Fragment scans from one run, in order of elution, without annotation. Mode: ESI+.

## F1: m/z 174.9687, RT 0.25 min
130.864 (35), 132.999 (50), 134.938 (54), 151.932 (41), 156.958 (168), 156.993 (33), 158.953 (33), 159.009 (41), 174.969 (999)

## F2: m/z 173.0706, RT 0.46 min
84.950 (400), 125.979 (575), 132.004 (999), 149.933 (699), 150.009 (999), 154.986 (699)

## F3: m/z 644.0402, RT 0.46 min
409.839 (224), 455.892 (205), 459.103 (177), 485.782 (159), 487.232 (243), 491.448 (168), 530.907 (215), 532.735 (177), 534.289 (168), 540.784 (233), 560.737 (168), 564.831 (205), 566.272 (289), 570.805 (196), 574.795 (177), 602.016 (196), 615.948 (215), 639.947 (299), 640.996 (999), 641.484 (252)

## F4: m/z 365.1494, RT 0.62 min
149.058 (436), 243.107 (589), 265.034 (436), 315.887 (999), 322.970 (461), 326.883 (589)

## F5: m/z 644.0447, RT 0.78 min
238.888 (628), 456.880 (656), 473.890 (714), 522.933 (656), 530.145 (543), 531.307 (685), 531.803 (685), 532.184 (485), 540.155 (457), 602.030 (999), 609.321 (543)

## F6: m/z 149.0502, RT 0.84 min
105.026 (999), 129.997 (578), 131.998 (355), 133.063 (315)

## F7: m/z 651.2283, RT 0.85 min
223.975 (61), 288.904 (70), 318.928 (47), 322.060 (58), 337.103 (999), 338.089 (114), 338.114 (153), 350.801 (78), 434.803 (64), 504.800 (58), 548.841 (45), 563.953 (45), 566.616 (56), 570.876 (64), 571.992 (56), 588.852 (50), 589.016 (67)

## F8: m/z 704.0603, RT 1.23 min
80.939 (51), 332.941 (40), 468.764 (53), 469.884 (55), 501.783 (55), 530.846 (40), 539.008 (34), 542.867 (34), 557.593 (89), 584.475 (42), 596.808 (34), 602.082 (62), 622.029 (94), 644.011 (999), 645.002 (172), 646.023 (40), 661.833 (40), 677.981 (34)

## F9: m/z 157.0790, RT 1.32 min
106.986 (128), 116.972 (62), 116.989 (113), 124.997 (89), 133.975 (223), 137.068 (71), 157.080 (999)

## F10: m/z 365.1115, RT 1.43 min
238.938 (666), 297.873 (435), 301.958 (538), 303.148 (435), 306.935 (512), 312.909 (435), 321.996 (461), 337.878 (410), 343.893 (999)

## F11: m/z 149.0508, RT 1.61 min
84.954 (396), 105.027 (999)

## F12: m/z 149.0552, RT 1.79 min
84.951 (54), 100.998 (60), 104.003 (73), 105.030 (136), 131.996 (130), 149.056 (999)

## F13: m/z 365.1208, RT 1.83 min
188.971 (678), 247.146 (642), 259.036 (642), 288.865 (571), 300.874 (749), 305.195 (678), 334.092 (999)

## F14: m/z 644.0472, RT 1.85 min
159.018 (658), 327.144 (682), 338.118 (658), 540.001 (633), 546.814 (463), 602.023 (999), 622.035 (438), 627.726 (877), 641.506 (609)

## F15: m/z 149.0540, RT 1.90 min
120.015 (92), 126.994 (81), 130.002 (146), 131.996 (119), 149.054 (999)

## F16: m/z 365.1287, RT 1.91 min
179.065 (666), 275.936 (888), 282.948 (740), 290.981 (888), 296.928 (777), 311.909 (592), 320.884 (629), 335.888 (999)

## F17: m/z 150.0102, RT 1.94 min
104.002 (285), 105.007 (257), 105.026 (999), 107.032 (257), 122.009 (314), 132.001 (271), 150.010 (799)

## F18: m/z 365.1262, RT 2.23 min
106.034 (531), 193.127 (656), 201.066 (624), 285.938 (562), 302.789 (500), 325.054 (500), 336.863 (718), 347.171 (687), 353.993 (593), 354.897 (999), 363.157 (624)

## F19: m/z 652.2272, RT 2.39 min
179.036 (38), 253.027 (50), 298.929 (62), 337.068 (131), 337.103 (999), 338.104 (135), 339.122 (51), 373.072 (33), 413.988 (32), 533.996 (39), 544.901 (30)

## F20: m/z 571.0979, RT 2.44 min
279.088 (31), 293.011 (170), 301.072 (999), 302.074 (144), 303.067 (54)

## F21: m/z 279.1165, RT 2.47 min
92.043 (85), 105.026 (32), 108.038 (73), 122.068 (37), 124.081 (534), 124.102 (58), 125.080 (64), 156.006 (487), 157.001 (56), 173.998 (59), 174.895 (39), 186.004 (70), 186.031 (292), 187.031 (59), 204.041 (999), 205.040 (73), 206.035 (53), 213.107 (132), 213.920 (36), 218.212 (31), 226.035 (37), 241.970 (39), 256.881 (31), 256.932 (36), 261.106 (53), 267.931 (53)

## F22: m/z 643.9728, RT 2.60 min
83.015 (769), 199.089 (999), 203.052 (615), 254.897 (564), 282.858 (487), 385.980 (615), 389.168 (461), 439.981 (666), 469.035 (461), 472.903 (513), 474.867 (538), 482.795 (692), 500.840 (538), 515.387 (692), 521.007 (513), 547.838 (513), 548.403 (538), 550.632 (615), 550.966 (845), 556.090 (564), 559.839 (871), 560.951 (538), 569.983 (794), 583.031 (538), 597.521 (692), 602.967 (487), 615.665 (692), 641.007 (717)

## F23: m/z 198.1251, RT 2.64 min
91.047 (785), 141.966 (49), 151.973 (73), 156.007 (65), 156.963 (73), 163.013 (70), 173.970 (62), 174.962 (62), 175.970 (97), 176.043 (108), 181.095 (235), 198.126 (999)

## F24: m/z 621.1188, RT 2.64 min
191.955 (35), 245.935 (34), 269.934 (35), 307.000 (30), 311.949 (35), 331.955 (86), 337.105 (999), 338.109 (225), 339.103 (46), 351.952 (35), 393.968 (59), 415.973 (45), 455.985 (77), 475.996 (54), 477.986 (103), 540.002 (437), 541.008 (72), 558.017 (100)

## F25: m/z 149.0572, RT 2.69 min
90.970 (49), 100.011 (70), 105.028 (268), 132.012 (54), 149.056 (999)

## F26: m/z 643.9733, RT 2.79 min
83.014 (999), 120.073 (674), 338.120 (749), 349.967 (400), 354.883 (450), 423.961 (649), 426.088 (450), 430.967 (450), 453.908 (524), 458.837 (500), 469.794 (749), 491.464 (724), 496.762 (424), 501.173 (424), 522.870 (400), 524.981 (500), 539.987 (599), 561.965 (699), 602.034 (524), 641.010 (450), 642.028 (574)

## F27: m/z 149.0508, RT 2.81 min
105.023 (143), 119.040 (102), 132.985 (80), 135.037 (73), 136.015 (108), 149.055 (999)

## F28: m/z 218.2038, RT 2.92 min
105.030 (949), 116.992 (253), 137.959 (316), 167.034 (367), 170.024 (531), 174.990 (291), 191.000 (240), 192.103 (228), 194.944 (228), 195.044 (999), 208.910 (215), 213.951 (240), 215.026 (367)

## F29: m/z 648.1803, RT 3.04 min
333.060 (797), 334.063 (139), 335.059 (207), 337.103 (999), 338.102 (143), 410.961 (31), 554.421 (40)

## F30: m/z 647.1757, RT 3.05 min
128.075 (71), 193.103 (57), 278.984 (81), 327.126 (50), 331.099 (50), 333.026 (78), 333.063 (240), 333.133 (55), 334.062 (152), 337.104 (999), 337.148 (97), 338.103 (64), 424.082 (52), 442.961 (57), 451.030 (57), 488.778 (76), 497.570 (52), 512.412 (57), 527.496 (57), 543.429 (78), 545.004 (76), 546.990 (66), 555.465 (59), 567.313 (57), 618.717 (71), 644.004 (401), 644.065 (74), 645.017 (112)

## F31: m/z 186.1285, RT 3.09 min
93.030 (66), 99.054 (52), 103.051 (45), 127.091 (100), 144.986 (104), 145.100 (107), 146.957 (79), 155.971 (48), 160.956 (45), 161.095 (48), 162.999 (75), 163.110 (999), 163.162 (43), 164.058 (91), 164.123 (48), 181.121 (148), 186.129 (259)

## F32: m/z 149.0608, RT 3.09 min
98.996 (298), 105.026 (999)

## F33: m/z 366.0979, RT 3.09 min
82.939 (999), 116.991 (484), 198.979 (635), 200.885 (726), 243.020 (666), 257.871 (545), 262.936 (545), 268.998 (514), 278.974 (756), 309.244 (605), 341.224 (756)

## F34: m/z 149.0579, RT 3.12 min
105.025 (152), 119.043 (100), 130.028 (100), 149.057 (999)

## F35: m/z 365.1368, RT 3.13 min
186.915 (41), 222.887 (26), 244.053 (53), 269.901 (38), 305.096 (42), 321.162 (24), 323.007 (42), 335.836 (24), 348.154 (49), 349.292 (26), 360.985 (33), 363.148 (35), 365.135 (999)

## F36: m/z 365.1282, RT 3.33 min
158.959 (316), 225.110 (500), 243.093 (999), 245.049 (300), 250.153 (516), 255.930 (450), 290.157 (466), 295.038 (500), 305.003 (466), 312.956 (450), 315.968 (416), 333.947 (316), 347.171 (632)

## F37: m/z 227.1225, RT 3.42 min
144.990 (54), 161.019 (71), 163.938 (59), 201.027 (101), 204.968 (54), 209.106 (80), 212.154 (119), 227.123 (999)

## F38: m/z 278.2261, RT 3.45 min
85.085 (31), 91.051 (100), 105.065 (145), 115.050 (39), 117.065 (171), 178.079 (104), 179.080 (54), 190.073 (55), 191.083 (193), 193.101 (38), 202.075 (72), 203.080 (83), 204.095 (59), 205.099 (161), 217.099 (64), 218.106 (179), 219.110 (84), 233.130 (999), 234.132 (318)

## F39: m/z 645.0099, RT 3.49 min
188.915 (238), 229.908 (192), 278.974 (169), 337.111 (484), 383.171 (131), 399.078 (123), 415.462 (215), 450.975 (169), 502.778 (161), 519.967 (223), 525.964 (185), 539.066 (215), 540.924 (215), 552.021 (131), 554.908 (123), 554.974 (131), 561.898 (169), 571.045 (146), 582.907 (138), 583.043 (131), 587.034 (169), 592.033 (123), 603.046 (138), 625.054 (292), 643.110 (161), 645.017 (999)

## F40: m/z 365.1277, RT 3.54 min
191.973 (421), 223.011 (683), 253.029 (736), 265.041 (438), 279.071 (613), 281.025 (386), 284.204 (280), 288.935 (333), 294.011 (280), 301.054 (298), 310.171 (350), 327.049 (386), 333.063 (893), 342.928 (561), 352.025 (421), 353.038 (999)

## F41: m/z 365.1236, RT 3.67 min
99.975 (891), 185.024 (648), 207.123 (567), 264.992 (621), 281.152 (999), 286.905 (594), 317.039 (675), 320.968 (783), 322.012 (540), 329.975 (648)

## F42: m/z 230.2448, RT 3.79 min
116.993 (59), 216.018 (113), 230.246 (999)

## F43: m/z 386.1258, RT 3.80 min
156.012 (393), 202.092 (363), 215.094 (348), 229.100 (862), 230.018 (242), 230.110 (999), 231.120 (257), 232.099 (272), 245.109 (333), 259.822 (424), 264.957 (257), 284.996 (348), 293.068 (272), 295.069 (424), 305.115 (242), 309.078 (439), 325.147 (318), 331.182 (257), 334.078 (257), 343.096 (363), 346.075 (454), 384.343 (515)

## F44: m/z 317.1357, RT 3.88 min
149.055 (999), 150.063 (84), 159.011 (48), 163.006 (53), 191.043 (53), 212.996 (41), 214.996 (39), 234.917 (53), 242.036 (41), 244.981 (67), 262.747 (41), 263.053 (156), 272.854 (48), 285.936 (63), 315.146 (41), 315.173 (60), 317.131 (282)

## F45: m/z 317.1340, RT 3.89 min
149.056 (999), 150.057 (80), 197.003 (53), 215.002 (70), 224.893 (70), 237.053 (80), 254.880 (66), 256.957 (110), 302.954 (56), 315.175 (90)

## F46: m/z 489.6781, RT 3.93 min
258.076 (24), 268.095 (149), 269.099 (33), 314.085 (38), 319.096 (65), 328.101 (148), 333.112 (355), 334.113 (45), 342.117 (746), 343.119 (76), 489.678 (999)

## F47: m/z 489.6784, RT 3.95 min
268.095 (121), 269.097 (22), 314.086 (39), 319.097 (50), 328.101 (109), 333.112 (356), 334.114 (30), 342.117 (730), 343.119 (51), 388.106 (25), 489.678 (999)

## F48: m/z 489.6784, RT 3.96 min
258.080 (28), 268.096 (109), 269.099 (27), 319.098 (60), 328.100 (115), 333.112 (369), 334.116 (30), 342.117 (835), 343.122 (50), 489.678 (999)

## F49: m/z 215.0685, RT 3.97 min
136.925 (529), 149.930 (451), 153.978 (313), 184.107 (588), 190.049 (686), 200.027 (588), 203.772 (529), 204.059 (999), 206.064 (705), 206.138 (313)

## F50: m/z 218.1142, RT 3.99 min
83.079 (29), 105.025 (52), 134.956 (30), 160.971 (46), 170.095 (37), 170.989 (30), 177.905 (25), 186.040 (43), 187.146 (37), 189.111 (23), 190.022 (44), 190.078 (65), 195.039 (28), 200.028 (30), 200.995 (23), 202.863 (23), 204.059 (238), 205.894 (22), 207.056 (111), 213.113 (46), 215.068 (217), 215.119 (44), 218.116 (999)

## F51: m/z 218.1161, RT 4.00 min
105.028 (100), 163.092 (72), 169.977 (55), 170.977 (45), 178.999 (43), 190.954 (33), 194.129 (84), 195.051 (65), 197.012 (43), 199.052 (45), 203.971 (57), 204.052 (74), 207.057 (49), 215.070 (184), 216.076 (82), 218.116 (999)

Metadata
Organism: Homo sapiens
Acquired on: maXis
This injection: run type: standard
Data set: DrugMetabolism
